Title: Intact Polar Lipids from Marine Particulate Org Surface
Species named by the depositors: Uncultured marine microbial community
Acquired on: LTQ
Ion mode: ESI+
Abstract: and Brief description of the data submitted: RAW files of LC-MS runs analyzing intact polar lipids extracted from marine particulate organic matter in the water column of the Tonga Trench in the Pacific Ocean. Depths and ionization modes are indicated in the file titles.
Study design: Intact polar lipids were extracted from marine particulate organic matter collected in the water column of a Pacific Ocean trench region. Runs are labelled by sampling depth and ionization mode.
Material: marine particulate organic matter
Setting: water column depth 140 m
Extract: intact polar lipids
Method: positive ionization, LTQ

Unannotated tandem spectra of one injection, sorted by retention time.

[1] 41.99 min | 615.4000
199.0884 8
221.0163 17
265.0013 8
341.1369 11
355.8524 26
377.7882 27
385.0876 14
399.6982 20
472.1911 14
480.8221 100
562.8857 17
585.1561 20
598.4755 19
606.8079 27

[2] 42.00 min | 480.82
177.1243 23
199.0725 16
221.1122 37
243.0197 26
251.1866 12
251.8580 24
265.0588 23
286.9989 10
295.7062 8
383.7802 12
428.4444 15
436.7031 12
472.1179 100
472.7861 16

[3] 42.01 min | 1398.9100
1236.2520 46
1289.2117 40
1295.0145 52
1346.3420 60
1351.1266 49
1352.4209 48
1353.3728 54
1358.5247 66
1362.4509 51
1369.0245 52
1370.7693 51
1374.7351 40
1379.5549 100
1380.7305 45

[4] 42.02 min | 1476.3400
1391.0753 100
1399.3795 31
1402.3855 82
1412.6163 37
1423.7460 80
1430.8138 49
1432.5370 62
1437.6108 63
1442.7668 71
1448.1752 76
1450.5785 43
1451.3629 36
1455.8157 87
1456.8274 50

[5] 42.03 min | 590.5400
177.1191 4
220.9872 6
265.0316 3
291.0990 10
308.7943 5
317.3486 5
330.6805 7
352.8251 12
396.7816 10
518.8572 100
537.6691 4
559.9229 9
573.1450 6
581.8409 41

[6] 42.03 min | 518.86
165.0489 55
177.1301 42
199.1463 51
208.8752 83
221.1241 100
243.0640 65
254.9852 29
268.1072 38
281.7659 47
308.9248 27
317.6617 57
376.1586 28
429.4052 26
496.7529 71

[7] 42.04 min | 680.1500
309.1451 15
542.8873 20
565.1868 70
566.1959 25
567.1917 18
619.2386 15
623.2792 39
632.3033 19
633.2094 17
643.5836 16
655.8707 17
661.4448 100
662.4750 49
663.3520 88

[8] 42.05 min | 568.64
221.1050 4
291.1804 6
330.6877 4
335.1018 3
352.8084 8
374.7341 7
396.6758 3
496.7617 74
497.4169 35
515.7986 5
537.9881 6
550.3351 4
551.4610 3
559.8159 100

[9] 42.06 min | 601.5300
221.0239 12
265.1025 9
313.2567 14
317.6564 12
357.0712 12
363.7584 23
385.7452 16
472.0441 15
480.8480 100
548.8533 13
570.9533 17
583.4100 11
584.3207 21
592.7569 60

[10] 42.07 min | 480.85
177.0563 7
239.0665 5
243.1402 19
265.0060 7
273.7278 12
286.9569 6
309.2213 13
353.3422 7
419.0139 10
428.1439 24
436.9213 6
450.2975 14
472.1373 100
472.8158 28

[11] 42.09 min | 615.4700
221.0757 17
265.1150 10
333.7025 11
341.2915 10
357.0801 16
359.1126 10
385.1070 15
472.2856 23
480.8636 100
562.9279 20
584.7636 10
598.3849 28
605.5090 11
606.7458 36

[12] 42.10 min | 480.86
177.2022 4
199.0562 4
221.0800 14
243.0740 13
243.8116 3
265.0902 5
308.9543 6
353.1844 4
428.3625 7
436.7616 6
450.2113 5
458.8410 7
463.1540 5
472.3438 100

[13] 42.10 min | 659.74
221.0413 20
265.2082 13
309.0384 11
341.1445 26
355.6913 33
385.2796 20
399.6992 15
516.4870 13
524.7904 100
606.9749 32
629.0818 33
641.4958 23
642.4171 20
650.7429 19

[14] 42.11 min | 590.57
221.1535 6
291.2632 11
317.2953 7
330.7770 10
335.1874 4
352.8173 16
374.8759 9
518.9106 100
519.9649 5
537.9655 9
559.9630 11
573.3997 6
581.3344 5
581.9413 47

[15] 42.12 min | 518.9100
165.1285 62
176.9301 38
199.2559 23
209.0830 67
221.0598 100
235.1290 31
243.0422 38
265.2613 27
289.7631 76
309.2660 25
311.9301 43
429.1964 39
474.7068 62
497.0845 56

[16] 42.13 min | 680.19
542.7513 19
543.9758 8
544.9449 11
565.1486 16
566.2841 8
567.3448 14
623.1650 15
632.7648 14
635.3620 9
652.9165 6
653.6031 8
661.4014 31
662.4859 30
663.3895 100

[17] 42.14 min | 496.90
165.0461 74
177.1381 49
199.1715 86
209.2198 77
220.9882 98
242.9461 41
279.1164 29
309.1100 26
312.2071 34
353.2062 37
452.9538 100
472.9770 42
474.6728 57
475.4414 35

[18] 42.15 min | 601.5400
177.0319 9
221.0771 14
264.9558 10
313.1357 11
318.3268 12
341.6740 21
357.1374 13
385.7888 19
472.3747 18
480.8759 100
548.8262 15
570.9681 16
584.4581 17
592.7761 53

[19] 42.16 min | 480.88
177.0605 5
199.1183 20
221.0919 36
243.2190 20
264.9565 17
265.8837 4
308.9283 6
318.0975 3
428.4048 18
437.1176 7
450.0508 3
458.7108 8
472.2107 100
473.0535 3

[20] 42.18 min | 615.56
221.1084 17
265.1097 11
341.2966 10
355.9203 23
357.0436 13
359.0566 11
385.1542 13
472.2603 19
480.8743 100
562.8926 13
584.9966 17
598.4097 17
605.2073 10
606.7814 51

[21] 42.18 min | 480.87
133.0820 8
177.0333 11
199.1865 6
221.0935 21
243.1703 16
265.3325 11
330.8191 4
353.3350 5
427.9954 7
437.0307 11
450.2657 20
458.9061 12
472.2290 100
472.8561 29

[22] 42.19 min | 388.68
122.0825 5
158.9617 6
192.1514 4
252.9832 4
272.9550 9
275.0153 15
296.2569 8
319.8613 12
328.0777 7
329.0172 5
343.0573 3
345.2675 3
371.2609 100
372.3005 3

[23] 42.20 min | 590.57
177.0960 4
221.1156 7
291.1883 8
308.9207 6
352.7593 12
396.4800 7
397.1990 5
518.8897 100
520.0522 7
538.0450 11
559.8917 8
573.0771 11
581.7189 43
582.4327 5

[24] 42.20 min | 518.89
165.1071 54
177.0424 39
199.2418 40
208.9887 61
209.8995 21
221.1466 61
243.2133 48
288.9621 31
289.7393 100
323.0178 30
384.9990 24
429.1090 49
474.7959 66
496.8370 51

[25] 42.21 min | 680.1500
542.7310 25
544.0259 23
548.4587 25
565.2244 79
611.1317 38
619.3063 25
620.2213 25
623.3629 25
632.8849 30
635.1613 33
644.1821 23
661.3141 100
662.2744 67
663.3058 82

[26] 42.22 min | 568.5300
221.0863 5
291.2534 8
295.6841 6
308.9715 5
397.0035 5
418.7047 4
452.9157 4
496.9199 100
497.8049 8
515.6525 4
550.3878 4
551.4299 4
559.7092 78
560.3626 11

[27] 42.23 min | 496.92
165.0757 47
177.0951 37
208.9780 29
221.0335 98
243.2160 78
245.7396 100
264.8761 19
267.7668 69
289.7075 91
312.2182 15
333.7102 26
353.1418 21
375.2383 16
405.8801 13

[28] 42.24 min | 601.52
221.0993 16
313.2392 10
317.3937 10
341.8467 24
357.0660 12
363.8135 25
385.7409 14
407.7127 12
472.2487 15
480.8646 100
548.7457 12
570.7922 11
584.4206 21
592.8148 56

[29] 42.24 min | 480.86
177.1019 10
199.2080 10
221.0521 22
243.1276 11
251.8297 18
295.9507 8
309.1435 9
352.9984 7
436.7597 7
450.1797 11
458.8976 8
463.3881 12
472.2158 100
472.9109 15

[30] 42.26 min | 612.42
221.0747 8
267.0085 15
268.0435 9
268.9479 5
281.0287 7
282.1635 6
355.0660 84
356.0598 100
357.0416 47
372.0636 4
540.6906 20
541.3405 7
594.6304 4
603.7119 6

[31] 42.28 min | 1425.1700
1325.3533 37
1342.8348 33
1367.3206 35
1377.8708 50
1387.2966 60
1389.5450 36
1394.5409 57
1395.9479 98
1399.8092 42
1402.3824 42
1405.3986 45
1406.4540 100
1407.7216 35
1422.8745 59

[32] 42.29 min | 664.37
495.2256 4
496.2873 2
551.2644 28
552.2852 34
607.3022 77
608.2861 100

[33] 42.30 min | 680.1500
543.1033 23
544.0063 16
565.1848 38
566.2059 21
567.1372 20
576.7739 12
604.2078 12
619.3427 31
632.9545 30
633.8466 20
635.2313 24
661.2608 90
662.2097 41
663.3033 100

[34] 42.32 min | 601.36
221.0369 16
251.7724 19
318.1707 12
341.8668 27
356.9661 15
363.8343 27
385.7130 14
472.3902 19
480.9332 100
548.8962 21
570.6700 13
571.3081 11
584.4351 20
592.7888 34

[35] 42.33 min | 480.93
176.9872 6
199.2159 9
221.0923 15
243.1817 9
265.0772 5
309.2578 6
418.7343 4
428.1610 10
428.7676 3
440.9394 3
450.1353 4
458.8804 7
463.2247 8
472.1922 100

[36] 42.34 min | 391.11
112.9358 7
148.9400 100
166.9333 26
279.0030 40
372.0094 3

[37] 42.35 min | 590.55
221.1051 8
291.2032 9
308.6985 7
317.3723 9
330.6751 9
335.1605 5
352.6979 14
396.3775 5
397.1784 5
518.8757 100
537.6625 6
559.8267 7
573.4056 11
581.7813 42

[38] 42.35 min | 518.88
165.1882 18
177.0472 62
209.1574 34
221.0285 75
243.1836 32
265.1392 27
267.7782 100
289.7344 65
333.7239 33
355.6823 22
429.0711 19
473.1837 20
474.7989 18
496.9491 33

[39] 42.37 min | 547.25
174.9493 14
176.9823 91
221.0430 55
265.1151 62
309.1290 43
327.2311 23
353.1533 59
371.1270 18
397.1325 26
415.3119 32
441.2357 27
459.2818 79
503.2601 100
529.0869 31

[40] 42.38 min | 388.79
158.9386 5
252.8978 3
272.9968 6
273.9202 3
275.0007 6
296.3581 2
319.9607 22
320.9011 17
327.8984 6
328.9615 2
334.8515 2
346.0761 3
370.0842 5
371.2113 100

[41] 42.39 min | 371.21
133.0991 93
177.1007 100
221.0888 20
256.8949 6
263.0400 11
265.2441 12
276.8268 12
281.9324 4
283.1119 50
309.0189 9
327.0999 23
335.0618 7
352.3912 12
353.2091 22

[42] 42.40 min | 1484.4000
1391.6003 59
1402.1965 75
1413.5221 57
1436.2118 70
1444.2406 86
1446.8063 69
1453.2797 55
1455.6017 61
1456.3855 100
1460.6738 98
1462.1926 69
1464.1884 60
1464.8383 67
1467.1346 67

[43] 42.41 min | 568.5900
221.1317 3
291.2448 6
308.8301 3
330.7326 7
352.8362 7
374.7419 8
397.2496 3
418.5052 3
496.7083 66
497.3401 42
515.8046 4
537.9063 5
551.3211 4
559.8162 100

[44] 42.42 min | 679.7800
496.9871 19
542.8488 32
543.8106 32
565.2435 33
610.8032 20
619.1086 27
623.0530 41
632.5674 19
633.5395 21
639.3504 21
651.2838 17
660.8856 30
661.5146 100
662.5959 59

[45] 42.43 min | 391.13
112.9061 6
148.9163 100
166.9813 27
279.0577 38
372.0999 2

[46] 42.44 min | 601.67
221.0842 13
265.0939 9
318.1688 8
319.7248 13
341.7390 24
357.0517 13
363.7581 22
472.1052 16
480.8685 100
549.0215 20
570.6739 7
571.3173 8
584.3292 21
592.7985 78

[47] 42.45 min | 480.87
154.9025 5
176.9534 10
221.0990 18
243.0662 15
251.7159 8
265.1646 10
287.0053 4
354.1980 4
437.0966 4
450.1821 6
459.0207 6
463.3280 13
472.1734 100
472.8041 19

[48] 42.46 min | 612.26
221.0594 13
266.9653 11
267.9866 8
281.0138 9
291.1691 8
330.7408 7
352.7104 7
355.0431 97
356.0797 100
357.1282 54
540.8696 51
559.8945 7
581.7782 6
603.7915 8

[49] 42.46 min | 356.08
266.9898 100
267.9388 63
269.0157 31
269.8871 2
284.8719 14
285.8730 10
286.9514 5
339.1281 4
340.1713 3
341.0826 1

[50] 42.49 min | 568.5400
291.3080 8
317.3158 7
330.7557 12
335.1486 4
352.7641 11
374.7044 11
396.9824 5
418.7024 5
496.6920 89
497.3284 49
515.9157 6
537.7555 8
551.2986 5
559.8107 100

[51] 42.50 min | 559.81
177.0296 3
198.9841 5
221.1345 9
243.1696 5
287.0104 3
289.8623 3
291.1615 11
308.9795 7
335.1624 4
352.8067 5
452.7250 4
488.1523 3
496.7309 100
536.6295 3

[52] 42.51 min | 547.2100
177.0412 94
221.1225 65
265.1352 76
283.1627 15
309.0818 49
327.2123 27
353.1575 44
371.2335 25
397.1968 30
415.1624 29
441.1438 25
459.2322 74
503.3178 100
529.2661 23

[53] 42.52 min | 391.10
112.9935 8
148.9266 100
167.0189 28
278.9727 39
371.9772 4

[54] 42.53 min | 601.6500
177.1066 8
221.0325 11
313.0654 8
341.7545 20
357.0892 13
363.6689 23
385.7182 18
472.2264 16
480.8439 100
549.0319 21
571.0475 19
583.5257 9
584.4029 15
592.8474 86

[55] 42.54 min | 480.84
177.0200 9
199.2447 14
221.0912 13
243.0386 28
265.0580 18
273.7591 13
295.8435 5
309.2114 3
353.3702 3
428.4649 11
436.8695 8
458.7888 6
463.2657 3
472.2176 100

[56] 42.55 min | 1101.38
395.1495 34
397.2089 39
404.9769 33
439.1528 26
469.2349 61
529.3445 45
573.2006 30
689.1158 48
705.1827 40
749.1843 44
1013.4753 42
1057.2616 100
1062.9851 44
1082.2371 33

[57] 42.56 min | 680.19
340.9279 14
496.8047 23
542.8279 28
544.9371 14
565.0761 49
566.3152 29
611.1142 19
618.6245 15
623.2737 16
632.8514 22
635.3250 16
661.2772 100
662.5320 44
663.3805 37

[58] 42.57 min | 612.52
221.0556 13
266.9571 13
281.0107 9
281.9932 9
291.2933 12
352.8009 9
355.0376 74
356.0486 100
357.0250 59
358.0836 13
374.7485 9
540.9106 61
559.9355 9
603.8334 17

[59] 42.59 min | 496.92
165.0524 100
177.0868 39
199.1561 51
209.0325 59
221.2797 80
237.9695 27
253.1454 30
265.0833 45
290.2114 45
333.7502 47
429.3230 35
452.8081 99
474.6772 36
488.4577 35

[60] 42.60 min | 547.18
177.0881 94
221.0638 61
265.0526 49
283.1150 15
309.0797 52
327.1869 12
353.1611 46
371.2578 20
397.2224 26
415.2454 29
441.1077 23
459.2155 68
503.2474 100
529.2365 31

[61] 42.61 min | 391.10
112.9987 7
148.9632 100
166.9166 27
260.0241 3
260.7964 11
278.9785 38
371.9973 3
373.0415 1

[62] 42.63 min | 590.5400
221.1011 6
291.2386 8
308.7656 7
330.6905 10
335.0815 5
352.6715 11
408.9894 4
454.9595 5
518.8517 100
537.6442 8
559.9146 5
573.0892 10
573.8177 5
581.7811 46

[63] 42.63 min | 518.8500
164.9908 73
177.0374 70
199.0915 65
208.9384 63
221.2620 100
243.2027 61
264.9533 58
268.2767 44
309.3185 30
339.3951 26
428.9829 34
472.9650 37
474.8323 59
496.8558 66

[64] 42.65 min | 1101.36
309.1051 75
353.1280 42
438.8893 47
485.2487 49
529.4860 64
617.1562 37
653.1118 39
720.9963 41
749.7119 48
837.5039 100
964.2537 51
1057.3816 84
1081.4722 75
1086.3396 47

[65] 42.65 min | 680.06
340.8997 21
496.6824 34
542.8050 53
565.0265 62
566.1947 21
567.2407 22
610.7291 48
611.7358 22
621.0619 17
623.0218 26
632.7097 70
661.0842 100
662.2017 33
663.2885 24

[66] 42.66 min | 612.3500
221.0784 11
266.9736 12
268.0250 6
280.9496 9
291.1644 10
352.8226 16
355.0121 75
356.0294 100
357.0509 53
540.9027 70
559.7567 9
581.9647 7
595.0021 8
603.6926 9

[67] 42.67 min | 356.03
266.9979 100
267.9423 61
268.9254 39
284.9062 14
285.8842 11
286.9292 5
339.0609 4
340.0890 2
341.1062 2

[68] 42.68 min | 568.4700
177.0529 4
221.1004 4
291.1615 8
330.8402 11
335.1672 4
352.7903 10
397.1483 3
496.7232 81
497.3412 54
515.9736 6
537.9142 5
550.4890 4
551.4559 3
559.8006 100

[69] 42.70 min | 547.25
177.0682 100
221.1277 61
265.0538 52
283.1512 16
309.1042 52
327.2079 21
353.1494 44
371.1840 25
397.0760 25
415.2496 35
441.1030 29
459.3041 87
503.3102 86
529.2812 22

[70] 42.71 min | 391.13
113.0250 6
148.9521 100
166.9823 26
259.9157 3
278.9643 37
372.2166 1
373.2104 1

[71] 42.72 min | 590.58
221.1427 10
291.1896 14
309.3002 6
318.7081 5
335.1459 6
374.6584 11
454.9623 9
518.7940 100
528.9964 6
537.7826 8
559.8483 12
573.2822 18
580.9112 6
581.7930 73

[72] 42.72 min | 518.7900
165.0802 43
176.9730 43
209.1158 40
221.1287 45
243.0129 55
267.7368 100
273.2125 38
282.1887 31
308.9477 41
349.3636 30
396.9075 32
398.9949 25
474.9232 32
503.3365 30

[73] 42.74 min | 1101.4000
377.2421 25
387.4066 23
394.9454 25
431.3383 28
441.1182 24
494.9132 27
529.1763 54
617.3443 85
793.4974 43
968.9961 23
1013.1819 100
1050.1060 54
1057.3645 83
1082.9351 25

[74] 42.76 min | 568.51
291.2936 6
308.9002 4
330.7418 7
352.7729 10
374.7578 8
396.4839 5
397.1386 3
496.7329 69
497.3505 48
515.8650 5
537.7586 4
538.3656 4
551.4405 6
559.8246 100

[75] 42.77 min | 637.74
221.1209 16
333.7612 11
341.1846 12
355.8608 37
385.1234 15
454.8095 23
494.4065 18
502.2361 11
502.9467 100
584.8933 20
606.9800 25
619.5912 11
620.5384 17
628.8054 23

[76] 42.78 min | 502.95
177.1622 26
221.1357 41
230.1843 13
251.8383 11
264.9899 31
273.6999 14
295.8177 20
339.3326 11
353.0365 15
433.9988 12
458.8747 9
472.1386 9
480.9446 18
494.2315 100

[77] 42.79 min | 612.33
221.1246 13
266.9960 13
267.9205 9
281.2422 9
291.2394 14
330.7057 12
352.9503 13
355.0308 84
356.0813 100
357.0542 54
540.8560 91
559.9916 12
581.9152 12
603.9307 13

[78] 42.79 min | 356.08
266.9274 100
267.9776 68
268.9196 38
270.0480 1
270.9893 1
284.8834 16
286.0110 8
286.9767 5
338.9713 5
340.0554 4
341.1234 1

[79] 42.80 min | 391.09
112.9567 6
148.9291 100
166.9857 26
259.2562 1
259.9752 2
278.9879 34
321.9048 2
371.9503 2

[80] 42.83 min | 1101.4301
309.3776 35
361.1458 29
397.0978 36
469.0909 31
555.2211 29
573.3228 25
705.2439 44
881.3004 40
956.7026 39
975.1360 30
986.5062 30
1013.4468 84
1057.4695 41
1081.7290 100

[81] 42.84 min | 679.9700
408.8813 24
428.8643 16
454.8354 18
496.8945 31
542.8873 34
544.0850 14
565.2429 19
610.8830 100
632.7048 35
650.3926 18
660.7325 15
661.4247 55
662.4653 34
669.9208 20

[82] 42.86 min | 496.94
165.0322 100
177.1865 57
199.0547 57
209.1022 59
221.0740 76
243.0302 35
252.1848 35
309.1239 30
353.1163 44
429.3394 30
452.7966 56
453.4884 41
472.9346 40
474.9261 86

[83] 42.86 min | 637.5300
221.1141 22
341.2383 11
355.7702 27
377.7375 33
385.1546 15
386.7012 19
454.8109 36
494.0811 18
502.8920 100
568.7195 14
584.8737 18
606.9040 23
619.5010 12
620.2766 13

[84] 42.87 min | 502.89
176.9674 16
199.0670 11
221.1914 44
243.0645 9
264.9828 17
273.7390 15
309.2642 18
353.2024 16
441.3020 9
450.2737 15
458.9781 15
480.6651 12
494.1581 100
495.0497 11

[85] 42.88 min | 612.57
221.0479 15
267.0264 13
291.2021 13
317.3224 14
330.7342 15
352.8528 16
355.1129 77
356.0579 97
357.0582 64
408.8784 12
476.8925 25
540.8852 100
544.7956 12
603.8357 29

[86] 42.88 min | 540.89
165.0146 30
177.0324 66
209.0707 17
221.1346 100
238.0838 18
243.1471 53
252.9243 39
264.9674 51
295.7874 28
296.9702 26
472.9947 19
496.5842 49
519.3214 21
532.0130 18

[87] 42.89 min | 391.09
113.0325 7
148.9409 100
166.9774 27
279.0544 37
322.0173 2
372.0031 2
373.1978 1

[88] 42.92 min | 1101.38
317.2602 37
425.2821 37
510.9204 69
526.0681 37
617.3606 49
619.4091 44
733.4459 48
881.1654 33
907.5135 38
967.3105 37
1013.5400 57
1057.4650 56
1070.9812 49
1091.1110 100

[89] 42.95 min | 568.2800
221.1153 3
291.2706 8
309.1526 3
317.2914 4
335.0995 3
352.6632 6
386.9074 6
430.8171 12
496.8589 100
498.8431 3
515.9033 4
537.7431 4
551.3326 6
559.7233 44

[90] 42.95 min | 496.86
164.9860 82
177.1449 100
199.2076 42
209.1230 48
221.0787 94
230.2271 23
243.1647 59
265.0267 42
290.2786 39
311.7262 83
341.1213 35
429.0833 29
474.5550 62
475.3658 40

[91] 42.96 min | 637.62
221.1069 15
341.2112 18
355.7280 27
377.8759 26
385.1882 18
386.9166 19
399.7524 23
454.7987 43
502.8702 100
568.7934 11
585.0127 25
606.9997 25
620.5068 22
628.9014 12
